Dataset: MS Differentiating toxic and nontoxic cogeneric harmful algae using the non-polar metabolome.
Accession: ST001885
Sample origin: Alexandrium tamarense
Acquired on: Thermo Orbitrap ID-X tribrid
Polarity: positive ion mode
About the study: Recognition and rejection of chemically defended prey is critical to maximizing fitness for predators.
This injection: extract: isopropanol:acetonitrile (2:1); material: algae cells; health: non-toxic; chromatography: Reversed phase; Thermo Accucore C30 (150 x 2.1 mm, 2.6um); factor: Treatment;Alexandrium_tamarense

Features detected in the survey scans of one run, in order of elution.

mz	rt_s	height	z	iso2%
1181.966	566	1.0e6	1	39
1014.943	566	1.0e6	1	20
1000.927	566	9.9e5	1	27
954.849	566	8.5e5	1	17
935.804	566	8.3e5	1	21
1050.943	566	7.4e5	1	22
1247.089	566	6.7e5	1	45
764.574	566	6.5e5	1	-
985.820	566	6.1e5	1	23
1261.104	566	5.6e5	1	42
1197.073	566	5.2e5	1	-
1064.958	566	4.5e5	1	24
1211.088	566	4.4e5	1	38
880.870	566	9.0e5	1	24
815.747	566	8.6e5	1	17
458.420	566	8.4e5	-	-
894.885	566	7.6e5	1	18
864.838	566	5.2e5	1	18
1253.042	566	4.3e5	1	56
1032.896	567	1.9e6	1	25
1303.058	567	5.7e5	1	48
480.396	568	4.8e5	1	-
1050.964	569	4.1e5	1	38
956.864	570	2.6e6	1	25
911.804	570	1.1e6	1	17
464.373	570	5.2e5	-	-
1107.950	570	5.2e5	1	30
1102.995	570	3.1e6	1	27
806.796	570	1.9e6	1	17
976.927	570	1.6e6	1	23
990.943	570	1.3e6	1	26
1147.058	570	1.1e6	1	33
1161.073	570	7.7e5	1	34
1173.073	570	5.7e5	1	34
1187.089	570	4.7e5	1	-
1022.932	570	4.0e5	1	25
938.854	570	3.7e5	1	21
1081.935	571	7.8e5	1	31
950.911	571	5.2e5	1	26
964.927	571	4.1e5	1	28
279.159	571	1.1e6	-	-
1319.235	572	1.4e6	1	41
1359.266	572	6.5e5	1	63
932.864	572	3.0e6	1	21
1129.011	572	2.2e6	1	32
1307.235	572	3.9e5	1	43
836.728	573	1.7e6	1	20
1179.026	573	1.6e6	1	34
1293.219	573	1.5e6	1	45
770.681	573	8.6e5	1	22
1333.250	573	4.4e5	1	58
1100.979	574	2.8e6	1	-
369.352	574	7.6e5	1	-
1185.073	574	3.8e5	1	-
1267.203	574	1.1e6	1	52
1171.058	574	4.4e5	1	-
1105.934	574	4.4e5	1	-
1034.911	575	1.9e6	1	22
1013.851	575	9.9e5	1	23
894.849	575	3.9e5	1	-
1028.958	575	1.4e6	1	30
1078.974	575	1.3e6	1	34
1042.974	575	1.2e6	1	28
1092.989	575	1.0e6	1	29
963.835	575	8.0e5	1	29
838.823	576	7.3e5	1	15
1105.011	578	2.6e6	1	32
1131.026	578	2.1e6	1	36
1175.089	578	6.1e5	1	28
1189.105	578	4.9e5	1	29
1201.104	578	4.7e5	1	36
1109.966	578	4.4e5	1	32
1135.981	578	4.1e5	1	29
1018.974	580	6.7e5	1	25
908.864	580	2.8e6	1	22
1004.958	580	8.0e5	1	26
939.835	580	5.1e5	1	22
978.942	580	5.0e5	1	30
992.958	580	4.9e5	1	16
1241.021	581	4.9e5	1	43
1030.974	581	4.8e5	1	29
1129.010	581	4.1e5	1	-
338.342	582	7.8e5	-	-
922.880	582	4.0e5	1	23
892.812	585	4.3e5	1	-
1133.042	585	7.5e5	1	29
1088.958	585	4.6e5	1	29
1334.270	585	3.8e5	1	53
1047.005	588	7.1e5	1	24
1032.989	588	9.6e5	1	27
936.896	588	7.5e5	1	25
967.866	588	5.5e5	1	30
472.436	589	4.2e5	-	-
448.327	590	5.4e5	-	-
894.828	591	4.7e5	1	17
473.431	592	4.4e5	-	-
922.859	602	4.0e5	1	29
480.396	625	4.5e5	-	-
493.408	628	1.6e6	-	-
473.431	628	3.8e5	-	-
414.270	673	9.1e5	-	-
413.266	701	3.5e6	-	-
393.297	701	5.4e5	-	-
301.141	702	1.4e6	-	-
814.619	704	2.5e6	1	14
800.604	704	2.0e6	1	-
868.739	704	1.7e6	1	-
922.786	704	1.5e6	1	17
822.755	704	1.4e6	1	-
896.770	704	1.3e6	1	18
918.755	704	1.2e6	1	10
968.770	704	1.2e6	1	-
850.786	704	1.2e6	1	-
876.802	704	1.2e6	1	26
848.770	704	1.1e6	1	-
894.755	704	1.0e6	1	-
846.755	704	1.0e6	1	-
926.744	704	9.9e5	1	-
818.723	704	8.6e5	1	-
750.559	704	7.5e5	-	-
890.723	704	7.3e5	1	-
940.739	704	6.2e5	1	-
840.708	704	6.0e5	-	-
912.729	704	5.6e5	1	-
872.770	704	5.5e5	1	-
844.739	704	5.2e5	1	-
888.708	704	5.1e5	1	-
794.724	704	4.9e5	1	-
700.627	704	4.9e5	1	-
874.786	704	4.5e5	-	-
842.724	704	4.1e5	1	-
916.739	704	4.0e5	1	-
886.692	704	4.0e5	-	-
226.951	705	2.3e6	-	-
430.914	705	1.8e6	1	4
566.889	705	1.5e6	1	-
498.901	705	1.5e6	1	-
634.876	705	1.1e6	1	4
702.864	705	1.1e6	1	5
770.851	705	1.0e6	1	4
362.926	705	9.6e5	1	-
838.838	705	8.6e5	1	5
906.826	705	7.3e5	-	-
1042.801	705	6.4e5	1	-
974.813	705	5.9e5	1	7
1110.788	705	5.1e5	1	7
1178.775	705	4.5e5	1	-
158.964	706	4.6e5	-	-
772.573	708	2.2e6	1	-
872.604	708	1.5e6	1	-
786.588	708	1.2e6	1	13
948.568	708	1.2e6	-	-
490.374	708	9.7e5	-	-
886.619	708	7.7e5	1	-
912.729	708	5.7e5	-	-
814.619	714	1.3e6	1	14
786.588	714	5.1e5	1	17
800.604	714	1.6e6	1	15
772.572	714	5.2e5	1	12
